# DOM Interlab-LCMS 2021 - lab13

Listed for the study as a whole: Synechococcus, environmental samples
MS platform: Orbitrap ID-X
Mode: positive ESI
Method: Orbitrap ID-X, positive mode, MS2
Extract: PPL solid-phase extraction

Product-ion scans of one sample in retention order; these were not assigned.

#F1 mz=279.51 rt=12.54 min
ABUNDANT (>50%): 279.37
LESS ABUNDANT (15-50%): 67.12,81.15,95.18,109.21,219.27,279.51
LOW ABUNDANCE (<15%): 57.13,69.14,93.16,107.19,121.22,123.24,135.25,149.17,201.25,202.25,220.28,229.42,247.45,279.49

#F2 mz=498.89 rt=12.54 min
ABUNDANT (>50%): 89.15,133.22,481.85
LESS ABUNDANT (15-50%): 71.16,85.19,177.29,327.53,482.86,498.89
LOW ABUNDANCE (<15%): 81.15,83.17,95.18,97.20,109.21,119.20,121.22,130.22,243.47,283.46,481.77,498.74,498.78

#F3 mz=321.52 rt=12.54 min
ABUNDANT (>50%): 289.47
LESS ABUNDANT (15-50%): 71.16,151.25,163.24,191.30,192.33,205.33,233.38,243.42,261.44,321.52,321.56
LOW ABUNDANCE (<15%): 123.17,125.22,149.21,219.36,290.50

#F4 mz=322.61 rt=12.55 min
ABUNDANT (>50%): 89.15,151.25,291.48
LESS ABUNDANT (15-50%): 71.16,99.18,125.22,164.27,192.33,290.50,322.56
LOW ABUNDANCE (<15%): 107.19,133.22,193.31,263.46,273.46,290.47

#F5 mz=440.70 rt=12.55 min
ABUNDANT (>50%): 107.19,159.22,173.30
LESS ABUNDANT (15-50%): 93.13,93.16,95.18,105.17,113.17,117.19,119.20,131.22,133.23,145.24,159.24,159.27,201.33,233.38,440.72
LOW ABUNDANCE (<15%): 405.70,440.68

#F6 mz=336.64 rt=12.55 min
ABUNDANT (>50%): 89.15,151.25
LESS ABUNDANT (15-50%): 220.36,305.51
LOW ABUNDANCE (<15%): 71.16,81.15,85.19,95.18,109.21,121.22,133.22,152.25,219.36,277.49,287.49,336.56

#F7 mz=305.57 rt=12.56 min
ABUNDANT (>50%): 305.56
LESS ABUNDANT (15-50%): 71.16,81.15,89.15,91.14,119.20,125.22,131.22,145.24,151.25,273.46,305.51
LOW ABUNDANCE (<15%): 67.12,69.10,97.20,105.17,147.23

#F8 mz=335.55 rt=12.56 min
ABUNDANT (>50%): 219.36
LESS ABUNDANT (15-50%): 335.55
LOW ABUNDANCE (<15%): 71.16,81.15,85.15,89.15,95.18,109.21,151.25,173.54,179.28,205.33,220.36,275.47,303.50,335.59

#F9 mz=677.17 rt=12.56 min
ABUNDANT (>50%): 284.58,460.78,677.17
LESS ABUNDANT (15-50%): 173.54,266.55,285.58,461.79,482.94,500.96
LOW ABUNDANCE (<15%): 81.15,95.18,109.21,141.16,236.31,240.51,254.54,326.63,367.67,442.75,483.94,501.97,677.03

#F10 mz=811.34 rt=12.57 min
ABUNDANT (>50%): 311.57,313.58,551.04
LESS ABUNDANT (15-50%): 312.57,314.59,550.03,552.04
LOW ABUNDANCE (<15%): 109.21,121.22,123.24,146.84,173.54,191.19,237.46,239.47,315.59,465.71,537.81,539.82,540.83,541.83,626.97

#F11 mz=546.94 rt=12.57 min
ABUNDANT (>50%): 89.15,133.22,291.52,529.90,530.90,546.94
LESS ABUNDANT (15-50%): 85.19,121.18,165.25,173.54,177.29,203.33,209.32,247.45,285.53,292.52,403.63,546.85
LOW ABUNDANCE (<15%): 87.13,147.23,529.84,546.89

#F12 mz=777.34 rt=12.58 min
ABUNDANT (>50%): 89.15,133.22,591.94,777.34
LESS ABUNDANT (15-50%): 173.54,177.29,592.95
LOW ABUNDANCE (<15%): 87.13,90.15,109.21,130.22,131.20,134.22,161.26,173.55,189.28,221.36,309.50,461.41,579.53,695.62,760.30

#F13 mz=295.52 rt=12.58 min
ABUNDANT (>50%): 295.52
LESS ABUNDANT (15-50%): 57.13,81.15,179.32,277.49
LOW ABUNDANCE (<15%): 67.12,69.14,81.11,83.17,93.16,95.18,109.21,121.22,127.24,133.23,147.26,165.29

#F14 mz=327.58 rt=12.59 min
ABUNDANT (>50%): 277.49,295.52
LESS ABUNDANT (15-50%): 67.12,109.21,127.24,179.32
LOW ABUNDANCE (<15%): 81.15,83.17,95.18,107.19,133.23,231.44,249.47,296.52,309.55,327.58,327.71

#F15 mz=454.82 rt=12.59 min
ABUNDANT (>50%): 89.15,133.22,437.78
LESS ABUNDANT (15-50%): 71.16,85.19,177.29,239.39,283.46,438.79
LOW ABUNDANCE (<15%): 81.15,83.17,95.18,107.19,109.21,121.22,161.29,163.24,243.47,405.66,419.70,454.71,454.82

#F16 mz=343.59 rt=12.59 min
ABUNDANT (>50%): 295.52,297.50
LESS ABUNDANT (15-50%): 81.15,95.18,109.21,111.15,223.43,251.45,277.49,279.47,298.50,309.55
LOW ABUNDANCE (<15%): 67.12,85.11,107.19,121.22,261.44

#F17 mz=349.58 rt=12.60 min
ABUNDANT (>50%): 89.15
LESS ABUNDANT (15-50%): 71.16,85.19,133.22,195.32,349.58,349.64
LOW ABUNDANCE (<15%): 73.14,83.17,97.20,107.18,130.22,151.25,173.54,177.29,227.43

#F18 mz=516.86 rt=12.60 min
ABUNDANT (>50%): 81.15,95.18,109.21,133.23,155.26,277.49,291.52,294.35,516.81,516.84
LESS ABUNDANT (15-50%): 93.16,107.19,119.20,121.18,121.22,125.22,127.24,151.26,309.55,467.71,485.73,516.78

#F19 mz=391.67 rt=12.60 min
ABUNDANT (>50%): 69.14,245.47,263.50,327.61,391.68
LESS ABUNDANT (15-50%): 81.15,83.17,95.18,97.20,109.21,119.20,133.23,137.23,203.33,204.33,295.56,328.62
LOW ABUNDANCE (<15%): 79.10,149.17

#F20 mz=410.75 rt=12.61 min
ABUNDANT (>50%): 89.15,133.22,393.71
LESS ABUNDANT (15-50%): 71.16,85.19,239.39,394.72
LOW ABUNDANCE (<15%): 69.14,81.15,83.17,95.18,97.20,107.19,151.25,173.54,177.29,195.32,243.47,410.67,410.88

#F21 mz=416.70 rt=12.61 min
ABUNDANT (>50%): 71.16,134.20,137.18,416.70
LESS ABUNDANT (15-50%): 81.15,95.18,97.20,99.18,109.21,135.25,137.20,138.19,155.22,173.25,251.45,335.55,356.61,367.61,388.67,416.73
LOW ABUNDANCE (<15%): 416.66

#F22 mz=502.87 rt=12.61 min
ABUNDANT (>50%): 89.15,133.22,359.56,485.83
LESS ABUNDANT (15-50%): 71.16,85.19,121.18,165.25,173.54,177.29,209.32,247.45,291.52,360.57,486.83,502.87
LOW ABUNDANCE (<15%): 95.18,109.21,147.23,471.74,502.78,502.82

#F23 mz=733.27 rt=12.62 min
ABUNDANT (>50%): 89.15,133.22,547.88
LESS ABUNDANT (15-50%): 177.29,548.88,733.28
LOW ABUNDANCE (<15%): 87.13,90.15,130.22,131.20,134.22,173.54,173.55,175.27,178.29,221.36,283.46,309.50,353.57,459.74,503.81,716.24

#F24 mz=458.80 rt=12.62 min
ABUNDANT (>50%): 315.49,441.76
LESS ABUNDANT (15-50%): 71.16,89.15,121.18,133.22,165.25,291.52,316.50,442.76
LOW ABUNDANCE (<15%): 81.15,85.19,95.18,109.21,147.23,209.32,247.45,377.64,391.67,409.70,458.75,458.80

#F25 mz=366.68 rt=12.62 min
ABUNDANT (>50%): 89.15,195.32,349.64
LESS ABUNDANT (15-50%): 71.16,85.19,133.22,350.65
LOW ABUNDANCE (<15%): 107.18,109.21,130.22,151.25,177.29,221.37,243.47,335.55,366.60,366.70

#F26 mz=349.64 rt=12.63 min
ABUNDANT (>50%): 89.15,349.58
LESS ABUNDANT (15-50%): 71.16,85.19,133.22,195.32
LOW ABUNDANCE (<15%): 83.17,95.18,107.18,109.21,151.25,173.54,177.29,289.50,317.53,349.64

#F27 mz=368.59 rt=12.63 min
ABUNDANT (>50%): 368.79
LESS ABUNDANT (15-50%): 368.59
LOW ABUNDANCE (<15%): 69.14,81.15,95.18,109.21,121.22,133.23,287.49,305.51,308.51,319.54,327.40,327.52,328.52,337.57,350.56,351.56,368.82

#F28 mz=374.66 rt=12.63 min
ABUNDANT (>50%): 279.51
LESS ABUNDANT (15-50%): 81.15,95.18,229.42,247.45,275.47,280.51,293.50,307.53,311.53,325.56
LOW ABUNDANCE (<15%): 67.12,109.21,121.22,135.25,265.48

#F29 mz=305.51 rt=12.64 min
ABUNDANT (>50%): 89.15,273.46,305.56
LESS ABUNDANT (15-50%): 71.16,81.15,91.14,97.20,107.19,119.20,125.22,131.22,145.25,147.23,151.25,203.33,305.61
LOW ABUNDANCE (<15%): 69.10

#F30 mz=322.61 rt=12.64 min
ABUNDANT (>50%): 89.15,151.25
LESS ABUNDANT (15-50%): 71.16,85.19,133.22,291.48,305.57
LOW ABUNDANCE (<15%): 81.15,95.18,107.18,109.21,123.17,193.31,263.46,273.46,291.52,309.51

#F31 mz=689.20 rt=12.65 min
ABUNDANT (>50%): 89.15,133.22,503.81
LESS ABUNDANT (15-50%): 177.29,504.81,689.20
LOW ABUNDANCE (<15%): 87.13,90.15,130.22,131.20,134.22,173.55,175.27,178.29,221.36,265.43,283.46,309.50,371.60,415.67,459.74,673.17

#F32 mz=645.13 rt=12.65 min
ABUNDANT (>50%): 89.15,133.22,459.74
LESS ABUNDANT (15-50%): 177.29,460.74,645.13
LOW ABUNDANCE (<15%): 87.13,90.15,130.22,131.20,134.22,175.27,178.29,221.36,265.43,283.46,309.50,327.53,371.60,415.67,628.09,645.03

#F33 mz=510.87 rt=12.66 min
ABUNDANT (>50%): 313.58
LESS ABUNDANT (15-50%): 95.18,239.47,314.59,331.61,401.69
LOW ABUNDANCE (<15%): 71.16,81.15,83.17,85.11,85.19,97.20,109.21,123.24,127.17,137.27,240.48,298.57,332.62,383.66,384.66,402.69

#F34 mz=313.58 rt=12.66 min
ABUNDANT (>50%): 313.58
LESS ABUNDANT (15-50%): 71.16,85.19,95.18,277.49
LOW ABUNDANCE (<15%): 67.12,69.14,81.15,83.17,97.20,109.21,119.20,121.22,123.24,205.20,221.41,313.49,313.68

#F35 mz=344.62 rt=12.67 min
ABUNDANT (>50%): 249.47,277.49
LESS ABUNDANT (15-50%): 141.27,231.44,295.52,309.55
LOW ABUNDANCE (<15%): 71.16,81.15,93.16,95.18,109.21,119.20,123.24,133.23,250.47,278.50,344.67

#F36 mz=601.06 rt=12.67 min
ABUNDANT (>50%): 89.15,133.22,415.67
LESS ABUNDANT (15-50%): 177.29,416.67,601.06
LOW ABUNDANCE (<15%): 87.13,90.15,107.19,130.22,131.20,134.22,173.54,174.25,221.36,265.43,283.46,327.53,371.60,435.71,584.02,600.92

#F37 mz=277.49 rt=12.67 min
ABUNDANT (>50%): 277.49
LESS ABUNDANT (15-50%): 81.15,93.16,95.18,107.19,121.22,135.25,231.44,249.47,259.46
LOW ABUNDANCE (<15%): 67.12,71.16,81.11,109.21,119.20,133.23,179.32

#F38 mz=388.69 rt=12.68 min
ABUNDANT (>50%): 95.18,215.38,293.54,339.59
LESS ABUNDANT (15-50%): 81.15,83.17,109.21,123.24,187.32,201.35,203.33,279.51,289.50,307.53,321.56,340.59

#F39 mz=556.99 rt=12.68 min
ABUNDANT (>50%): 89.15,133.22,371.60
LESS ABUNDANT (15-50%): 177.29,259.33,299.55,372.60,557.00
LOW ABUNDANCE (<15%): 81.15,95.18,97.20,109.21,121.22,142.17,173.54,217.41,235.44,257.31,327.53,525.82,556.84,556.88

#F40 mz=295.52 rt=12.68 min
ABUNDANT (>50%): 249.47,277.49
LESS ABUNDANT (15-50%): 57.13,67.12,69.14,71.16,81.15,93.16,95.18,109.21,119.20,133.23,141.27,263.46,264.46,295.52
LOW ABUNDANCE (<15%): 146.84

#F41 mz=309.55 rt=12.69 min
ABUNDANT (>50%): 277.49
LESS ABUNDANT (15-50%): 69.14,71.16,81.15,109.21,193.35,249.47,259.46,309.55
LOW ABUNDANCE (<15%): 67.12,93.16,95.18,107.19,121.22,179.32,241.43

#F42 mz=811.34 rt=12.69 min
ABUNDANT (>50%): 311.57,313.58,314.59,551.04
LESS ABUNDANT (15-50%): 173.55,312.57,539.82,550.03,552.04
LOW ABUNDANCE (<15%): 95.18,109.21,121.22,135.25,149.28,173.54,191.19,237.46,239.47,315.59,466.72,538.81,540.83

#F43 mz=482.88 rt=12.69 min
ABUNDANT (>50%): 89.15,283.46
LESS ABUNDANT (15-50%): 133.22,177.29
LOW ABUNDANCE (<15%): 71.16,81.15,95.18,107.19,109.21,121.22,123.24,133.23,135.25,251.45,283.51,284.46,401.67,433.72,465.78,465.84,482.74,482.79

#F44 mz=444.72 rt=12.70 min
ABUNDANT (>50%): 144.21,176.21
LESS ABUNDANT (15-50%): 135.14,136.18,178.23
LOW ABUNDANCE (<15%): 81.15,84.13,95.18,109.21,121.22,133.23,146.17,217.41,235.44,317.56,335.59,345.59,349.62,363.61,377.64,395.67,444.72

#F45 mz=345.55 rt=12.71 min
ABUNDANT (>50%): 345.55
LOW ABUNDANCE (<15%): 81.15,95.18,121.22,133.23,153.21,173.54,190.00,250.47,278.50,304.60,305.51,310.55,313.49,314.55,345.43,345.58,345.62,345.68

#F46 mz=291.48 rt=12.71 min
ABUNDANT (>50%): 165.25,193.31,291.48
LESS ABUNDANT (15-50%): 67.12,107.19,245.43,291.52
LOW ABUNDANCE (<15%): 71.16,79.13,81.11,81.15,93.16,109.21,123.17,135.21,151.26,171.27,263.46

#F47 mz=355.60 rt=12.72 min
ABUNDANT (>50%): 291.48
LESS ABUNDANT (15-50%): 263.46,292.49,323.54
LOW ABUNDANCE (<15%): 81.15,85.19,95.18,109.21,113.15,113.21,115.17,121.22,155.26,179.28,181.30,193.31,324.55

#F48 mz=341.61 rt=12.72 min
ABUNDANT (>50%): 69.14,97.20,155.26,263.50,291.52
LESS ABUNDANT (15-50%): 81.15,83.17,95.18,109.21,111.23,137.23,179.32,245.47,281.53,309.55,327.58
LOW ABUNDANCE (<15%): 341.74

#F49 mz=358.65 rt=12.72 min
ABUNDANT (>50%): 69.14,97.20,155.26,263.50,291.52,309.55,327.58
LESS ABUNDANT (15-50%): 71.16,83.17,95.18,99.18,109.21,137.23,179.32,277.49,281.53,358.70

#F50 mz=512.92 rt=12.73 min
ABUNDANT (>50%): 89.15,133.22,327.53
LESS ABUNDANT (15-50%): 177.29,328.53
LOW ABUNDANCE (<15%): 87.13,90.15,95.18,109.21,130.22,134.22,221.36,239.39,275.47,283.46,307.53,471.74,495.77,495.88,496.88,512.81,512.92

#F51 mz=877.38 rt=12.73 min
ABUNDANT (>50%): 807.26,825.28,843.31
LESS ABUNDANT (15-50%): 161.26,173.54,177.27,195.29,213.32,257.41,789.23,806.25,824.28,842.31
LOW ABUNDANCE (<15%): 149.24,167.27,175.29,191.30,209.33,551.83,552.84,771.20,788.22

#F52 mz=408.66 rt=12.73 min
ABUNDANT (>50%): 195.32,273.46,291.48,323.54
LESS ABUNDANT (15-50%): 89.15,95.18,107.19,121.22,135.25,263.46,277.49,305.51,327.50,345.52,359.55,377.58,408.68

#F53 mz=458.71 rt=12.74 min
ABUNDANT (>50%): 236.29,440.68
LESS ABUNDANT (15-50%): 158.24,191.37,222.26,441.68,458.71
LOW ABUNDANCE (<15%): 81.15,95.18,107.19,109.21,119.20,121.22,123.24,135.25,149.28,192.26,237.29,315.49,377.64,380.60,409.70

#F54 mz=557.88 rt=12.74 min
ABUNDANT (>50%): 89.15,133.22,371.60,372.60
LESS ABUNDANT (15-50%): 90.15,134.22,177.29,299.55,558.00
LOW ABUNDANCE (<15%): 87.13,95.18,109.21,142.17,173.54,178.29,235.44,257.31,259.33,373.60,540.96,557.86,557.90

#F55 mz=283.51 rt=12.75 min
ABUNDANT (>50%): 125.22,251.45
LESS ABUNDANT (15-50%): 67.12,69.14,81.15,85.19,93.16,95.18,97.20,107.19,109.21,121.22,135.25,155.26,205.40,233.42

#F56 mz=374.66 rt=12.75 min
ABUNDANT (>50%): 293.50,311.53
LESS ABUNDANT (15-50%): 223.43,247.45,265.48,275.47,279.51,294.51,312.53,325.56
LOW ABUNDANCE (<15%): 95.18,121.22,205.40,297.54,307.53,326.56

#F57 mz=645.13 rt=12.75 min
ABUNDANT (>50%): 89.15,133.22,460.74
LESS ABUNDANT (15-50%): 134.22,177.29,459.74
LOW ABUNDANCE (<15%): 87.13,90.15,109.21,121.22,130.22,173.54,178.29,221.36,222.36,266.43,283.46,372.60,416.67,461.74,489.51,629.10

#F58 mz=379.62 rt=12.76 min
ABUNDANT (>50%): 379.62
LESS ABUNDANT (15-50%): 195.32
LOW ABUNDANCE (<15%): 69.14,81.15,89.15,93.16,95.18,107.19,109.21,121.22,133.22,250.33,305.51,347.56,347.60,361.63,363.67,379.66

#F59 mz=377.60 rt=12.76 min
ABUNDANT (>50%): 377.60
LESS ABUNDANT (15-50%): 377.64
LOW ABUNDANCE (<15%): 69.14,81.15,89.15,95.18,107.19,109.21,121.22,123.24,133.22,135.25,173.54,195.32,345.55,345.59

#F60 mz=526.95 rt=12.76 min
ABUNDANT (>50%): 89.15,133.22,327.53
LESS ABUNDANT (15-50%): 173.54,177.29,328.53,526.95
LOW ABUNDANCE (<15%): 71.16,81.15,95.18,109.21,121.22,137.23,151.26,165.25,275.47,307.53,477.76,491.82,509.91,510.91,526.84

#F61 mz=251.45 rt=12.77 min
ABUNDANT (>50%): 55.07,55.11,81.15,95.18,125.22,251.45
LESS ABUNDANT (15-50%): 59.11,67.12,69.14,79.13,93.16,97.20,107.19,109.21,121.22,135.25,233.42
LOW ABUNDANCE (<15%): 146.85,146.86,237.29

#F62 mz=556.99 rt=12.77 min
ABUNDANT (>50%): 89.15,133.22,371.60
LESS ABUNDANT (15-50%): 177.29,372.60,556.99
LOW ABUNDANCE (<15%): 87.13,90.15,130.22,134.22,142.17,173.54,173.55,221.36,259.33,283.46,299.56,327.53,539.95,540.95,556.84,556.88

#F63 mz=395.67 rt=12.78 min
ABUNDANT (>50%): 395.67
LESS ABUNDANT (15-50%): 395.63
LOW ABUNDANCE (<15%): 69.14,81.15,83.17,89.15,95.18,109.21,121.22,123.24,133.23,147.26,195.32,195.33,345.58,354.76,363.61,395.61
